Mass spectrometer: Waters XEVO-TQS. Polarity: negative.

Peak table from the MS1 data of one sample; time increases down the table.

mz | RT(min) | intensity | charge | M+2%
212.957 | 3.16 | 8.4e5 | - | -
259.809 | 3.16 | 6.8e5 | - | -
164.953 | 3.19 | 1.1e6 | - | -
162.137 | 3.19 | 9.4e5 | - | -
160.153 | 3.19 | 8.0e5 | - | -
128.854 | 3.19 | 7.1e5 | - | -
131.030 | 3.19 | 7.1e5 | - | -
168.153 | 3.19 | 6.9e5 | - | -
59.537 | 3.19 | 6.7e5 | - | -
156.697 | 3.23 | 1.3e6 | - | -
59.793 | 3.23 | 1.1e6 | - | -
62.097 | 3.23 | 1.0e6 | - | -
164.505 | 3.23 | 9.6e5 | - | -
197.084 | 3.26 | 9.4e5 | - | -
254.944 | 3.26 | 8.5e5 | - | -
94.548 | 3.26 | 7.9e5 | - | -
218.525 | 3.26 | 6.6e5 | - | -
164.889 | 3.30 | 1.1e6 | - | -
61.841 | 3.33 | 1.4e6 | - | -
92.691 | 3.33 | 1.3e6 | - | -
164.377 | 3.33 | 1.1e6 | - | -
283.235 | 3.33 | 9.9e5 | - | -
61.521 | 3.33 | 9.9e5 | - | -
202.012 | 3.33 | 9.1e5 | - | -
172.826 | 3.36 | 1.5e6 | - | -
164.313 | 3.36 | 1.2e6 | - | -
130.774 | 3.36 | 1.2e6 | - | -
94.868 | 3.36 | 9.5e5 | - | -
148.632 | 3.36 | 5.2e5 | - | -
218.910 | 3.40 | 1.4e6 | - | -
194.716 | 3.40 | 1.4e6 | - | -
194.588 | 3.40 | 1.3e6 | - | -
59.857 | 3.40 | 1.3e6 | - | -
171.994 | 3.40 | 1.1e6 | - | -
61.457 | 3.40 | 1.0e6 | - | -
136.471 | 3.40 | 9.3e5 | - | -
218.846 | 3.40 | 7.1e5 | - | -
196.188 | 3.40 | 6.7e5 | - | -
161.113 | 3.43 | 1.2e6 | - | -
194.524 | 3.43 | 1.1e6 | - | -
218.717 | 3.43 | 1.1e6 | - | -
168.281 | 3.43 | 1.0e6 | - | -
174.746 | 3.43 | 1.0e6 | - | -
217.373 | 3.43 | 9.6e5 | - | -
202.524 | 3.47 | 1.4e6 | - | -
94.996 | 3.50 | 1.1e6 | - | -
92.883 | 3.50 | 1.1e6 | - | -
212.637 | 3.50 | 1.1e6 | - | -
173.274 | 3.50 | 6.3e5 | - | -
174.874 | 3.53 | 9.7e5 | - | -
213.021 | 3.53 | 7.7e5 | - | -
258.017 | 3.57 | 1.2e6 | - | -
212.893 | 3.57 | 1.1e6 | - | -
200.092 | 3.57 | 9.9e5 | - | -
202.780 | 3.57 | 9.3e5 | - | -
168.153 | 3.57 | 7.0e5 | - | -
170.266 | 3.60 | 1.4e6 | - | -
167.257 | 3.60 | 1.3e6 | - | -
194.652 | 3.60 | 1.2e6 | - | -
202.076 | 3.60 | 1.2e6 | - | -
135.191 | 3.60 | 1.0e6 | - | -
217.501 | 3.60 | 9.3e5 | - | -
154.648 | 3.60 | 8.6e5 | - | -
171.674 | 3.64 | 1.2e6 | - | -
61.713 | 3.64 | 9.2e5 | - | -
58.321 | 3.64 | 7.0e5 | - | -
60.177 | 3.64 | 6.5e5 | - | -
170.970 | 3.67 | 1.4e6 | - | -
156.761 | 3.67 | 1.4e6 | - | -
194.908 | 3.67 | 8.7e5 | - | -
177.050 | 3.67 | 8.1e5 | - | -
93.075 | 3.67 | 7.3e5 | - | -
170.714 | 3.70 | 1.4e6 | - | -
168.025 | 3.70 | 1.0e6 | - | -
232.991 | 3.70 | 7.0e5 | - | -
176.666 | 3.74 | 1.0e6 | - | -
282.531 | 3.74 | 7.9e5 | - | -
376.554 | 3.74 | 6.2e5 | - | -
257.953 | 3.77 | 1.2e6 | - | -
62.033 | 3.77 | 1.1e6 | - | -
202.844 | 3.77 | 9.6e5 | - | -
59.601 | 3.77 | 9.2e5 | - | -
195.100 | 3.81 | 1.3e6 | - | -
145.112 | 3.81 | 1.3e6 | - | -
202.588 | 3.81 | 9.0e5 | - | -
154.904 | 3.81 | 7.5e5 | - | -
173.850 | 3.84 | 1.1e6 | - | -
172.826 | 3.84 | 8.7e5 | - | -
194.716 | 3.84 | 7.1e5 | - | -
201.628 | 3.87 | 1.4e6 | - | -
94.356 | 3.87 | 1.1e6 | - | -
260.577 | 3.87 | 1.0e6 | - | -
156.889 | 3.87 | 8.9e5 | - | -
144.344 | 3.91 | 1.1e6 | - | -
254.880 | 3.91 | 9.6e5 | - | -
174.682 | 3.91 | 9.4e5 | - | -
59.473 | 3.91 | 7.4e5 | - | -
201.564 | 3.94 | 1.3e6 | - | -
201.436 | 3.94 | 1.1e6 | - | -
92.691 | 3.94 | 1.1e6 | - | -
157.017 | 3.94 | 1.1e6 | - | -
128.726 | 3.94 | 1.1e6 | - | -
232.735 | 3.94 | 7.2e5 | - | -
156.953 | 3.94 | 6.9e5 | - | -
217.757 | 3.94 | 6.5e5 | - | -
94.868 | 3.98 | 1.2e6 | - | -
92.883 | 3.98 | 1.2e6 | - | -
255.008 | 3.98 | 1.1e6 | - | -
172.506 | 3.98 | 1.1e6 | - | -
176.730 | 3.98 | 1.0e6 | - | -
136.535 | 3.98 | 8.8e5 | - | -
219.038 | 4.01 | 1.1e6 | - | -
62.161 | 4.01 | 9.3e5 | - | -
194.396 | 4.01 | 8.5e5 | - | -
94.932 | 4.01 | 6.8e5 | - | -
154.776 | 4.01 | 4.9e5 | - | -
61.905 | 4.04 | 1.3e6 | - | -
165.081 | 4.04 | 1.2e6 | - | -
147.096 | 4.04 | 9.0e5 | - | -
78.418 | 4.08 | 1.3e6 | - | -
164.569 | 4.11 | 1.4e6 | - | -
161.113 | 4.11 | 1.2e6 | - | -
283.299 | 4.11 | 1.1e6 | - | -
201.628 | 4.11 | 9.8e5 | - | -
95.060 | 4.11 | 8.5e5 | - | -
194.524 | 4.15 | 1.3e6 | - | -
259.873 | 4.15 | 1.3e6 | - | -
200.092 | 4.15 | 1.3e6 | - | -
128.470 | 4.15 | 7.1e5 | - | -
282.723 | 4.18 | 1.3e6 | - | -
164.313 | 4.18 | 8.8e5 | - | -
282.659 | 4.18 | 8.0e5 | - | -
176.538 | 4.18 | 7.7e5 | - | -
168.025 | 4.18 | 7.6e5 | - | -
218.974 | 4.21 | 1.2e6 | - | -
171.162 | 4.21 | 1.2e6 | - | -
218.717 | 4.21 | 1.0e6 | - | -
218.910 | 4.21 | 8.8e5 | - | -
165.145 | 4.21 | 7.7e5 | - | -
282.979 | 4.25 | 1.5e6 | - | -
62.033 | 4.25 | 1.3e6 | - | -
61.521 | 4.25 | 1.3e6 | - | -
194.460 | 4.25 | 1.1e6 | - | -
219.358 | 4.25 | 9.7e5 | - | -
59.601 | 4.25 | 7.1e5 | - | -
176.794 | 4.28 | 1.3e6 | - | -
176.410 | 4.28 | 1.0e6 | - | -
146.264 | 4.28 | 1.0e6 | - | -
218.782 | 4.28 | 9.8e5 | - | -
221.662 | 4.28 | 7.4e5 | - | -
232.671 | 4.28 | 6.2e5 | - | -
146.840 | 4.32 | 1.3e6 | - | -
203.164 | 4.32 | 1.2e6 | - | -
258.081 | 4.32 | 1.1e6 | - | -
219.102 | 4.32 | 1.0e6 | - | -
194.332 | 4.32 | 9.6e5 | - | -
377.066 | 4.32 | 5.2e5 | - | -
97.236 | 4.35 | 1.4e6 | - | -
94.484 | 4.35 | 1.3e6 | - | -
194.588 | 4.35 | 1.2e6 | - | -
157.017 | 4.35 | 1.2e6 | - | -
59.857 | 4.35 | 9.2e5 | - | -
202.844 | 4.35 | 8.6e5 | - | -
176.602 | 4.35 | 6.7e5 | - | -
193.371 | 4.35 | 5.6e5 | - | -
164.441 | 4.38 | 1.4e6 | - | -
254.752 | 4.38 | 1.3e6 | - | -
202.780 | 4.38 | 1.3e6 | - | -
156.825 | 4.38 | 1.2e6 | - | -
157.145 | 4.38 | 8.7e5 | - | -
203.036 | 4.38 | 8.3e5 | - | -
202.204 | 4.38 | 7.0e5 | - | -
177.050 | 4.38 | 6.5e5 | - | -
94.612 | 4.42 | 9.3e5 | - | -
62.097 | 4.42 | 8.1e5 | - | -
282.595 | 4.45 | 1.4e6 | - | -
60.113 | 4.45 | 1.3e6 | - | -
282.723 | 4.45 | 1.2e6 | - | -
164.249 | 4.45 | 1.1e6 | - | -
144.280 | 4.45 | 1.0e6 | - | -
59.665 | 4.45 | 8.5e5 | - | -
172.826 | 4.49 | 1.3e6 | - | -
194.716 | 4.49 | 1.3e6 | - | -
201.500 | 4.49 | 1.1e6 | - | -
259.681 | 4.49 | 8.5e5 | - | -
59.921 | 4.49 | 8.4e5 | - | -
219.230 | 4.49 | 6.8e5 | - | -
259.489 | 4.52 | 1.0e6 | - | -
195.100 | 4.52 | 9.5e5 | - | -
376.938 | 4.55 | 1.4e6 | - | -
160.153 | 4.55 | 1.3e6 | - | -
196.124 | 4.55 | 1.3e6 | - | -
255.008 | 4.55 | 1.1e6 | - | -
60.049 | 4.55 | 1.1e6 | - | -
168.281 | 4.55 | 1.0e6 | - | -
147.096 | 4.59 | 1.2e6 | - | -
283.299 | 4.59 | 1.1e6 | - | -
241.119 | 4.59 | 1.0e6 | - | -
174.746 | 4.59 | 8.8e5 | - | -
283.363 | 4.59 | 8.4e5 | - | -
170.138 | 4.59 | 8.0e5 | - | -
232.607 | 4.62 | 1.4e6 | - | -
135.191 | 4.62 | 1.3e6 | - | -
164.377 | 4.62 | 1.1e6 | - | -
147.032 | 4.62 | 8.4e5 | - | -
172.634 | 4.66 | 1.3e6 | - | -
92.499 | 4.66 | 1.2e6 | - | -
61.649 | 4.66 | 1.1e6 | - | -
194.908 | 4.66 | 1.0e6 | - | -
154.776 | 4.66 | 8.5e5 | - | -
202.140 | 4.66 | 8.0e5 | - | -
130.454 | 4.69 | 1.4e6 | - | -
256.032 | 4.69 | 1.4e6 | - | -
129.046 | 4.69 | 1.3e6 | - | -
219.678 | 4.69 | 1.2e6 | - | -
174.682 | 4.69 | 1.0e6 | - | -
202.076 | 4.69 | 9.7e5 | - | -
210.717 | 4.69 | 5.1e5 | - | -
93.011 | 4.72 | 1.4e6 | - | -
217.885 | 4.72 | 1.4e6 | - | -
218.846 | 4.72 | 1.3e6 | - | -
256.096 | 4.72 | 1.2e6 | - | -
176.922 | 4.72 | 1.0e6 | - | -
128.854 | 4.72 | 9.9e5 | - | -
202.972 | 4.72 | 8.2e5 | - | -
202.268 | 4.72 | 6.5e5 | - | -
202.908 | 4.76 | 1.4e6 | - | -
219.294 | 4.76 | 1.4e6 | - | -
254.816 | 4.76 | 1.3e6 | - | -
156.761 | 4.76 | 1.2e6 | - | -
219.806 | 4.76 | 1.1e6 | - | -
144.280 | 4.76 | 1.1e6 | - | -
172.186 | 4.76 | 7.6e5 | - | -
212.957 | 4.76 | 6.6e5 | - | -
145.048 | 4.79 | 1.4e6 | - | -
94.932 | 4.79 | 1.3e6 | - | -
163.097 | 4.79 | 1.3e6 | - | -
96.340 | 4.79 | 1.1e6 | - | -
376.874 | 4.79 | 1.1e6 | - | -
219.038 | 4.79 | 1.1e6 | - | -
62.033 | 4.79 | 1.1e6 | - | -
202.012 | 4.79 | 9.5e5 | - | -
377.066 | 4.79 | 8.6e5 | - | -
376.746 | 4.79 | 8.2e5 | - | -
156.889 | 4.79 | 8.0e5 | - | -
132.183 | 4.79 | 5.8e5 | - | -
217.373 | 4.83 | 1.3e6 | - | -
157.145 | 4.83 | 1.2e6 | - | -
172.122 | 4.83 | 1.1e6 | - | -
59.729 | 4.83 | 9.9e5 | - | -
154.904 | 4.83 | 8.7e5 | - | -
283.107 | 4.86 | 1.4e6 | - | -
202.716 | 4.86 | 1.3e6 | - | -
259.681 | 4.86 | 1.3e6 | - | -
282.723 | 4.86 | 1.1e6 | - | -
136.471 | 4.86 | 1.0e6 | - | -
212.829 | 4.86 | 9.1e5 | - | -
156.441 | 4.86 | 7.4e5 | - | -
146.264 | 4.89 | 1.4e6 | - | -
135.127 | 4.89 | 1.4e6 | - | -
164.249 | 4.89 | 1.1e6 | - | -
200.092 | 4.89 | 1.0e6 | - | -
137.047 | 4.89 | 8.7e5 | - | -
257.121 | 4.89 | 8.6e5 | - | -
202.652 | 4.89 | 8.5e5 | - | -
255.072 | 4.93 | 8.2e5 | - | -
58.321 | 4.96 | 1.2e6 | - | -
219.102 | 4.96 | 1.0e6 | - | -
218.654 | 4.96 | 9.0e5 | - | -
259.617 | 5.00 | 1.4e6 | - | -
92.947 | 5.00 | 1.3e6 | - | -
176.858 | 5.00 | 1.1e6 | - | -
94.804 | 5.00 | 1.0e6 | - | -
174.490 | 5.00 | 8.8e5 | - | -
193.307 | 5.00 | 7.6e5 | - | -
197.084 | 5.03 | 1.1e6 | - | -
60.113 | 5.03 | 1.0e6 | - | -
202.396 | 5.03 | 1.0e6 | - | -
219.358 | 5.03 | 1.0e6 | - | -
232.863 | 5.03 | 7.8e5 | - | -
61.713 | 5.06 | 1.2e6 | - | -
201.884 | 5.06 | 1.2e6 | - | -
232.671 | 5.06 | 1.0e6 | - | -
163.161 | 5.06 | 1.0e6 | - | -
254.624 | 5.06 | 8.1e5 | - | -
96.340 | 5.10 | 9.7e5 | - | -
174.746 | 5.10 | 9.3e5 | - | -
195.036 | 5.13 | 1.1e6 | - | -
170.266 | 5.13 | 1.0e6 | - | -
62.161 | 5.13 | 7.4e5 | - | -
59.985 | 5.17 | 1.2e6 | - | -
164.377 | 5.17 | 1.0e6 | - | -
283.171 | 5.17 | 9.4e5 | - | -
140.311 | 5.17 | 9.3e5 | - | -
176.602 | 5.20 | 1.0e6 | - | -
202.844 | 5.20 | 1.0e6 | - | -
59.921 | 5.20 | 8.7e5 | - | -
210.909 | 5.20 | 7.7e5 | - | -
168.089 | 5.20 | 7.7e5 | - | -
173.722 | 5.20 | 6.6e5 | - | -
173.466 | 5.23 | 1.4e6 | - | -
62.097 | 5.23 | 1.3e6 | - | -
194.972 | 5.23 | 1.2e6 | - | -
156.569 | 5.23 | 1.1e6 | - | -
219.230 | 5.23 | 1.1e6 | - | -
154.712 | 5.23 | 9.3e5 | - | -
157.081 | 5.23 | 8.6e5 | - | -
94.420 | 5.23 | 6.7e5 | - | -
128.918 | 5.27 | 1.3e6 | - | -
202.588 | 5.27 | 1.1e6 | - | -
94.740 | 5.27 | 1.0e6 | - | -
202.972 | 5.27 | 1.0e6 | - | -
59.729 | 5.27 | 8.9e5 | - | -
202.140 | 5.27 | 8.0e5 | - | -
170.330 | 5.27 | 7.6e5 | - | -
218.590 | 5.30 | 1.4e6 | - | -
136.343 | 5.30 | 1.4e6 | - | -
156.761 | 5.30 | 1.2e6 | - | -
201.500 | 5.30 | 1.2e6 | - | -
202.652 | 5.30 | 1.0e6 | - | -
218.525 | 5.30 | 9.7e5 | - | -
94.996 | 5.30 | 9.1e5 | - | -
219.038 | 5.34 | 1.1e6 | - | -
156.633 | 5.34 | 8.9e5 | - | -
93.075 | 5.34 | 7.3e5 | - | -
92.563 | 5.37 | 1.0e6 | - | -
282.723 | 5.37 | 1.0e6 | - | -
174.874 | 5.37 | 7.6e5 | - | -
376.746 | 5.40 | 1.4e6 | - | -
136.983 | 5.40 | 1.4e6 | - | -
146.264 | 5.40 | 1.1e6 | - | -
172.826 | 5.40 | 1.0e6 | - | -
283.043 | 5.40 | 1.0e6 | - | -
128.726 | 5.40 | 9.4e5 | - | -
174.810 | 5.40 | 9.2e5 | - | -
282.659 | 5.44 | 9.0e5 | - | -
136.407 | 5.47 | 1.4e6 | - | -
172.634 | 5.47 | 1.1e6 | - | -
172.570 | 5.47 | 9.6e5 | - | -
60.113 | 5.51 | 1.0e6 | - | -
172.506 | 5.51 | 9.3e5 | - | -
240.863 | 5.51 | 8.4e5 | - | -
61.905 | 5.54 | 1.3e6 | - | -
256.096 | 5.54 | 1.1e6 | - | -
170.330 | 5.54 | 9.0e5 | - | -
194.716 | 5.54 | 8.0e5 | - | -
59.921 | 5.54 | 8.0e5 | - | -
176.602 | 5.57 | 1.0e6 | - | -
92.435 | 5.57 | 9.6e5 | - | -
59.537 | 5.57 | 9.0e5 | - | -
164.377 | 5.57 | 8.8e5 | - | -
377.066 | 5.57 | 7.8e5 | - | -
283.427 | 5.57 | 6.5e5 | - | -
219.294 | 5.61 | 1.4e6 | - | -
172.762 | 5.61 | 1.4e6 | - | -
201.948 | 5.61 | 9.1e5 | - | -
218.013 | 5.61 | 8.8e5 | - | -
176.730 | 5.64 | 1.1e6 | - | -
154.904 | 5.64 | 1.0e6 | - | -
61.521 | 5.64 | 9.4e5 | - | -
168.217 | 5.64 | 9.1e5 | - | -
171.034 | 5.68 | 1.4e6 | - | -
60.049 | 5.68 | 1.3e6 | - | -
59.345 | 5.68 | 1.2e6 | - | -
254.944 | 5.68 | 1.2e6 | - | -
136.471 | 5.68 | 1.2e6 | - | -
202.908 | 5.68 | 1.2e6 | - | -
161.113 | 5.68 | 9.7e5 | - | -
130.710 | 5.68 | 9.4e5 | - | -
197.084 | 5.71 | 1.3e6 | - | -
259.489 | 5.71 | 1.2e6 | - | -
257.185 | 5.71 | 1.1e6 | - | -
256.032 | 5.71 | 1.1e6 | - | -
256.161 | 5.71 | 9.9e5 | - | -
176.474 | 5.71 | 9.3e5 | - | -
198.172 | 5.71 | 9.2e5 | - | -
97.236 | 5.71 | 6.6e5 | - | -
94.804 | 5.74 | 1.4e6 | - | -
254.752 | 5.74 | 1.3e6 | - | -
62.033 | 5.74 | 1.1e6 | - | -
254.688 | 5.74 | 1.1e6 | - | -
172.122 | 5.74 | 7.8e5 | - | -
147.096 | 5.74 | 6.9e5 | - | -
260.705 | 5.78 | 1.0e6 | - | -
219.166 | 5.81 | 1.4e6 | - | -
212.829 | 5.81 | 1.1e6 | - | -
134.167 | 5.81 | 8.7e5 | - | -
146.968 | 5.81 | 8.6e5 | - | -
59.793 | 5.81 | 8.1e5 | - | -
202.140 | 5.81 | 7.3e5 | - | -
219.230 | 5.85 | 1.2e6 | - | -
377.002 | 5.85 | 1.1e6 | - | -
262.113 | 5.85 | 9.0e5 | - | -
261.089 | 5.85 | 8.2e5 | - | -
202.844 | 5.88 | 1.0e6 | - | -
156.953 | 5.88 | 9.2e5 | - | -
218.846 | 5.88 | 9.1e5 | - | -
93.139 | 5.88 | 8.6e5 | - | -
259.297 | 5.88 | 8.4e5 | - | -
130.518 | 5.88 | 8.2e5 | - | -
